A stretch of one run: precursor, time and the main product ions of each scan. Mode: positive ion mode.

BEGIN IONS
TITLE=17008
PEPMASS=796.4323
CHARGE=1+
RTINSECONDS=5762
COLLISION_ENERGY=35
643.3275 11
655.4056 10
743.2924 7
760.7709 7
761.3929 100
END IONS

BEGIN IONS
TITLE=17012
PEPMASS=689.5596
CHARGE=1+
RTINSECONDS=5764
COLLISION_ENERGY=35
311.3795 13
377.3698 5
413.3611 11
416.8721 6
501.0812 5
517.0008 6
540.2639 8
568.2161 17
584.8459 5
622.3738 5
629.7036 9
636.8136 8
645.3354 6
651.9757 5
661.5179 5
671.4528 100
END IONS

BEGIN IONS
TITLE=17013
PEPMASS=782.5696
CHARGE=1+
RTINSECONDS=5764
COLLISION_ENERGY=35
262.0741 100
263.1492 30
388.1920 6
402.7652 10
463.2785 6
465.5220 19
470.4459 10
495.8220 10
504.3782 27
518.3278 8
522.5938 22
525.7692 22
601.6666 12
609.7372 8
625.0015 11
629.3822 28
637.6900 45
641.4998 11
662.8886 14
665.5987 17
672.5815 9
710.5610 6
747.5804 7
764.9269 24
765.5915 9
END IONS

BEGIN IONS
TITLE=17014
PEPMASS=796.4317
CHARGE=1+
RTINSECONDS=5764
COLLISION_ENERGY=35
643.4133 13
655.6994 6
743.4409 7
760.7612 17
761.4160 100
777.5241 5
END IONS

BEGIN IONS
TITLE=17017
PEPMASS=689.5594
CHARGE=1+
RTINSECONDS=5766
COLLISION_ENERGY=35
653.7311 11
671.3892 100
END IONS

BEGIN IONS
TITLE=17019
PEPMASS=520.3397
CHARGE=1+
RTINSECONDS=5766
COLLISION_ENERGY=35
184.0026 31
502.4360 100
503.5083 98
END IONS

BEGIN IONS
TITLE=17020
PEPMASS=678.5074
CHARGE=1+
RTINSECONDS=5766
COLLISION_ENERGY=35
326.0016 45
337.0512 17
363.3090 55
368.2117 69
468.5362 46
531.5927 58
549.5790 94
583.1165 51
590.9866 68
624.5904 75
660.6418 92
661.5600 100
END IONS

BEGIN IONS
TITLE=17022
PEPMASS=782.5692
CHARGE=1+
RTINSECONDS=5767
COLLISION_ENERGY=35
391.1508 61
684.7723 100
710.6625 42
745.2684 61
END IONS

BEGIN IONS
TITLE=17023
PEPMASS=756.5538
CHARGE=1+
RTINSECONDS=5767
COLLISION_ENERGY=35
263.7759 26
323.0128 37
333.1833 50
345.3457 87
414.3529 49
475.4909 94
478.5741 97
549.3769 66
585.7254 51
615.6391 100
620.5984 75
644.8796 72
685.7139 66
690.6709 38
738.7349 89
739.7505 81
END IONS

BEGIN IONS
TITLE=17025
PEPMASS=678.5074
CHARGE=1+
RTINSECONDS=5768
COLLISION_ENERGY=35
291.3362 25
324.1341 7
398.7281 13
435.0267 12
441.4482 18
537.6172 8
538.7411 7
549.0769 8
552.5849 21
562.4961 38
617.5222 9
642.9351 9
659.4442 10
660.3578 79
661.4902 100
END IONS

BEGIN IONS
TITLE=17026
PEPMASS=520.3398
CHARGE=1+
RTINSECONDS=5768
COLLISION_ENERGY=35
184.0866 30
185.0663 11
502.7385 86
503.5674 100
END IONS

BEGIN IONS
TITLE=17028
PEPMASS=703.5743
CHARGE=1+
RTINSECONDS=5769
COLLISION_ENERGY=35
364.2772 5
626.5533 6
685.5772 100
END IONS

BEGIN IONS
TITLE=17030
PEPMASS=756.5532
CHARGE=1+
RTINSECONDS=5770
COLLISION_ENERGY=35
262.2106 42
267.0822 10
303.0521 5
370.9949 5
404.1907 13
419.4427 11
478.5498 39
496.4963 37
500.4631 17
514.6088 9
518.6966 12
529.4095 20
561.4376 6
573.7000 12
580.6413 5
581.9702 11
613.9177 22
614.7105 100
615.4644 16
651.3910 13
656.8511 9
711.5505 16
712.7378 24
719.2243 8
720.7242 7
728.4804 9
729.8118 8
737.7831 54
END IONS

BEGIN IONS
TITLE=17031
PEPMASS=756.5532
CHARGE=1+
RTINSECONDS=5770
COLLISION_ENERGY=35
334.1790 11
390.8984 12
457.5035 45
465.6537 48
477.4619 60
496.4395 19
500.3842 22
507.1876 55
519.2897 100
525.5548 22
528.3333 27
573.8669 12
580.1097 58
597.2226 44
617.6866 14
627.4506 15
637.5279 13
645.6335 41
676.5057 25
680.3118 31
690.6015 25
707.5937 13
END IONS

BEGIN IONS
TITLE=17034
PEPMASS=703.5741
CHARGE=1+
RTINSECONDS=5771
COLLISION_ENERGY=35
364.2831 9
429.1103 5
447.4136 8
552.1951 5
561.4597 8
574.5274 4
578.5524 5
585.1533 4
626.3551 10
636.4879 4
685.3941 100
END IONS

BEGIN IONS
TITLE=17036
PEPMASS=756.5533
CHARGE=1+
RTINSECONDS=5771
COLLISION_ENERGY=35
262.0739 21
313.1312 10
458.3626 17
476.5609 5
478.4739 35
494.4728 8
496.4183 61
500.5584 13
528.5149 10
573.7355 7
575.4741 13
599.7018 8
614.4909 100
615.4346 21
630.1479 30
639.7023 42
664.1412 10
695.5591 5
712.5059 23
713.7003 6
717.3964 17
720.8554 17
723.6594 9
738.8085 12
END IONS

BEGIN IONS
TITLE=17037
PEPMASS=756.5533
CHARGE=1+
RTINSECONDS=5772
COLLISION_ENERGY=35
415.1217 100
478.4820 27
479.3172 56
516.1393 27
607.6234 53
614.9428 60
672.7598 80
686.4066 97
697.5873 24
708.1874 40
709.7881 40
713.6382 98
END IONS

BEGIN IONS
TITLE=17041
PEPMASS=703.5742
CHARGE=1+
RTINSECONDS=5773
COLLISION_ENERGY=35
562.4952 7
563.6799 24
587.2827 5
604.5753 6
626.3951 9
685.4976 100
686.5682 29
END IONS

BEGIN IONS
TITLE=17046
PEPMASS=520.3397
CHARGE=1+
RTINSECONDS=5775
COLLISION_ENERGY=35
184.1151 18
502.4312 100
END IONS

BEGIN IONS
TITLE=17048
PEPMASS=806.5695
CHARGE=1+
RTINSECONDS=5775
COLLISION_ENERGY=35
325.1846 20
356.9919 58
427.2395 35
576.7994 24
591.9077 15
595.0328 77
621.7411 17
637.4676 35
708.9877 31
746.8772 72
771.4991 32
787.9261 100
788.6252 76
END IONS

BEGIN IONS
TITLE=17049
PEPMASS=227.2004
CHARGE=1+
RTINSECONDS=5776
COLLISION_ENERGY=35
143.0092 4
156.9581 4
191.1974 23
209.0775 100
END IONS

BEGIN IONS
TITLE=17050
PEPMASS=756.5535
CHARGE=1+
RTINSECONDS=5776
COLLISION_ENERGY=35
448.4113 6
478.0252 8
603.6284 69
617.5585 100
END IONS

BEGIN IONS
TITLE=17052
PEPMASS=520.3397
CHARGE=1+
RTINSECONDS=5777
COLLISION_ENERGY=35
184.0540 17
502.4188 100
END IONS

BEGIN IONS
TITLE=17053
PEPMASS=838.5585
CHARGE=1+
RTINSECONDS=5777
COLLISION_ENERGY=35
653.4836 100
END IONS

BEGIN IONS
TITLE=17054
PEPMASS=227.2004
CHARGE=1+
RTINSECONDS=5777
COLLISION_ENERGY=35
143.0655 5
157.0724 4
171.1061 6
191.1359 24
209.0614 100
END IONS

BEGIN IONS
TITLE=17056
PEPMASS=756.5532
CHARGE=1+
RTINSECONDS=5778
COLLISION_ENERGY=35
589.5793 4
603.6352 56
617.5130 100
618.1476 6
740.9432 5
END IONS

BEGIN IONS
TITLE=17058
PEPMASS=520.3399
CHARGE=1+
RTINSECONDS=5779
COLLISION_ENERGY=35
183.9707 17
502.4389 100
END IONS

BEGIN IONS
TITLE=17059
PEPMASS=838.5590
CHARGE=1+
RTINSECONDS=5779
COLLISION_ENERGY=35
653.5765 100
740.6530 5
END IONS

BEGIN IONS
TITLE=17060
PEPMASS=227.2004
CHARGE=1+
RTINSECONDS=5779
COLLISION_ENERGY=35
157.0380 4
171.1158 5
191.0757 23
209.1148 100
END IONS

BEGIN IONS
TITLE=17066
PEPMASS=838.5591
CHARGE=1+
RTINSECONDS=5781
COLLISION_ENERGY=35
653.5241 100
808.6026 6
END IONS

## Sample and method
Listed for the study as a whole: food metagenome, blank sample
Instrument: LTQ-FT (Thermo Fisher Scientific)
Sample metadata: food: Bread; organism: food metagenome
Title: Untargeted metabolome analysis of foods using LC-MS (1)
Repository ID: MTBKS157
